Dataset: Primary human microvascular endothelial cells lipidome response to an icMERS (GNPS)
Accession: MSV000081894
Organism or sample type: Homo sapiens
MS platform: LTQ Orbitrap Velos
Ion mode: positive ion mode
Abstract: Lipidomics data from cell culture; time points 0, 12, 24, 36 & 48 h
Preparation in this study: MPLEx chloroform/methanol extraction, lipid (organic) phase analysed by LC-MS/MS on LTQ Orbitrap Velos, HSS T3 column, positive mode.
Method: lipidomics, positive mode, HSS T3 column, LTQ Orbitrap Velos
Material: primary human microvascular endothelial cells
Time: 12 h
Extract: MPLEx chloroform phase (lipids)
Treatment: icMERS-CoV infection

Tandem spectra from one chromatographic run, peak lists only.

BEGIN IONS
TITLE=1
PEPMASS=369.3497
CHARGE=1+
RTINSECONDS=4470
109.101 68
135.116 108
147.116 127
149.132 61
161.132 140
175.148 59
215.179 50
243.210 60
259.241 59
369.351 999
END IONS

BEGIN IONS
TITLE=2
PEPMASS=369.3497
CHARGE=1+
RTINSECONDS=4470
135.114 573
147.115 540
161.150 744
189.152 524
203.200 583
233.224 765
243.194 999
257.235 610
259.252 558
287.270 738
END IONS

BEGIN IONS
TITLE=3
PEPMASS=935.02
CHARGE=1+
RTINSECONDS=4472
635.775 21
661.801 25
663.771 23
880.056 30
882.050 27
899.158 104
900.062 148
916.163 47
917.135 999
918.179 131
END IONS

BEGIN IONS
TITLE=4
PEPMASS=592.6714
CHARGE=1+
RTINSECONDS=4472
592.347 6
592.434 7
592.477 7
592.522 7
592.674 999
592.825 6
592.870 7
592.913 6
592.957 6
593.001 5
END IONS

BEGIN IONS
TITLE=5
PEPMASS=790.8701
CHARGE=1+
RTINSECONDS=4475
300.336 30
356.431 47
534.734 32
552.569 34
592.825 202
605.661 455
730.912 27
772.282 54
772.964 278
773.892 999
END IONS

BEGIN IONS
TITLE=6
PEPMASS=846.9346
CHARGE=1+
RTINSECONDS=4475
534.597 50
535.600 20
590.659 91
591.663 42
592.666 8
594.655 8
828.927 41
829.929 26
830.935 7
846.936 999
END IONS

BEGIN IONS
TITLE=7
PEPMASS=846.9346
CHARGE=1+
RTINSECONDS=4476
534.366 40
535.022 229
562.922 38
577.005 23
590.380 92
590.997 485
594.808 27
829.100 999
830.107 130
END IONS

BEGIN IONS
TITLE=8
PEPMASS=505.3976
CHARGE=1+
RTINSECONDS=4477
165.209 104
211.151 139
227.284 116
393.225 82
407.470 98
435.662 75
447.288 117
487.496 999
488.370 340
497.088 306
END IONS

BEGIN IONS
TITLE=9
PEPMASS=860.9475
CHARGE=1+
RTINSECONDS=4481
184.092 27
211.205 21
576.897 22
577.636 20
650.890 27
826.082 24
842.018 69
843.261 338
844.004 999
END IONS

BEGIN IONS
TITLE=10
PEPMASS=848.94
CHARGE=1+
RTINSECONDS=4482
534.597 29
535.600 61
536.604 18
590.659 46
591.663 127
592.666 40
829.930 83
830.933 40
846.938 11
848.941 999
END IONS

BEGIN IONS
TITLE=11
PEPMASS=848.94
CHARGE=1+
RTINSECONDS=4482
534.832 80
536.067 133
590.990 166
591.950 302
830.207 999
END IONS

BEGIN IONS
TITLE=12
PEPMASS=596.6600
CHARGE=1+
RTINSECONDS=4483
356.505 356
357.444 999
358.428 699
END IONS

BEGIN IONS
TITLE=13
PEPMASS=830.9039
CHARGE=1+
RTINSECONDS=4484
812.912 584
813.954 999
END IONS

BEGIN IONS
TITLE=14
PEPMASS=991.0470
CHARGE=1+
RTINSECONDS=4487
579.625 683
605.674 151
607.641 123
661.719 134
689.748 999
691.843 276
703.718 127
717.729 594
973.135 165
974.077 204
END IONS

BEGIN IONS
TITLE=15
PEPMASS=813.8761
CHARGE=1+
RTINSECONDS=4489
184.036 128
547.676 89
561.617 88
645.738 81
687.816 79
729.838 79
757.883 80
786.992 130
795.895 999
797.004 79
END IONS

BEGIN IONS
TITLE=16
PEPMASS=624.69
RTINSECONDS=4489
300.325 633
301.329 999
302.332 434
328.357 35
329.360 62
338.378 224
339.381 489
340.384 249
535.599 37
536.602 83
END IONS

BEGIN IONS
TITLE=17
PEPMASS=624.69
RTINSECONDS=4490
301.345 999
302.314 438
338.413 49
339.397 70
535.638 28
536.635 20
END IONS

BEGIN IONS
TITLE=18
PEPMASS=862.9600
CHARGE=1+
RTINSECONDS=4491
356.391 64
371.376 23
372.404 29
563.527 29
591.594 35
844.293 85
845.774 999
END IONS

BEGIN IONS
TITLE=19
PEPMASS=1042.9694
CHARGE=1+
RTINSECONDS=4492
95.085 139
97.101 90
109.101 79
121.101 62
135.117 75
149.132 61
293.283 100
321.314 180
687.626 999
715.658 608
END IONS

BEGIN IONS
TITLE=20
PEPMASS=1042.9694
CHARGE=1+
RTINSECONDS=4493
631.648 35
659.679 52
687.711 999
688.327 24
715.758 721
743.794 63
1026.002 246
END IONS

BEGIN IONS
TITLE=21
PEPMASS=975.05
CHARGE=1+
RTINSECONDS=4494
217.138 59
353.263 58
675.702 65
899.288 95
916.954 76
919.147 98
922.075 237
940.002 588
957.175 999
958.098 829
END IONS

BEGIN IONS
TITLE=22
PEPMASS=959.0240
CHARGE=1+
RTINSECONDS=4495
885.160 24
906.059 143
924.079 999
941.166 78
942.108 280
END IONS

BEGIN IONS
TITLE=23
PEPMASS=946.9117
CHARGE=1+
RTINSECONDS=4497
231.135 62
577.650 57
647.619 424
649.707 51
673.650 579
675.751 147
884.021 121
912.006 213
929.125 307
930.055 999
END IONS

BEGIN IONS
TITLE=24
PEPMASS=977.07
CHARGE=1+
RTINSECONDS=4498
677.716 57
691.818 46
703.750 79
705.820 101
921.125 51
921.980 129
941.175 103
942.201 74
959.129 999
960.133 69
END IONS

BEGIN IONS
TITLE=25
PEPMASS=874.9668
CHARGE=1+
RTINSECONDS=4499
575.714 133
577.601 70
578.685 38
601.559 83
603.740 40
689.849 84
840.077 89
856.096 99
857.190 404
858.040 999
END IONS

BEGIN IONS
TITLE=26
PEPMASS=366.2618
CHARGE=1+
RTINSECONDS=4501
121.065 89
306.246 87
309.002 999
311.261 266
322.367 229
324.191 84
325.265 100
340.183 142
348.260 495
349.332 496
END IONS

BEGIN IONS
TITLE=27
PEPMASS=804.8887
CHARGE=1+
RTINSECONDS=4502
272.294 34
282.315 44
296.331 104
300.325 428
301.329 60
328.357 24
356.388 19
786.877 36
787.880 21
804.888 999
END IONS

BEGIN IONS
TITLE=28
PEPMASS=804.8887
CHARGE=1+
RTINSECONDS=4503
272.283 64
296.329 143
300.317 999
301.312 156
328.382 77
356.385 63
786.921 625
787.917 490
END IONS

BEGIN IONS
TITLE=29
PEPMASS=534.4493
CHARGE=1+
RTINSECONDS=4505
284.327 999
296.365 152
516.485 95
517.526 99
END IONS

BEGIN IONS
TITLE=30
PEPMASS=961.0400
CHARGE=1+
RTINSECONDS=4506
605.703 28
661.858 39
687.738 65
908.109 154
926.097 999
942.508 22
943.496 153
944.148 645
END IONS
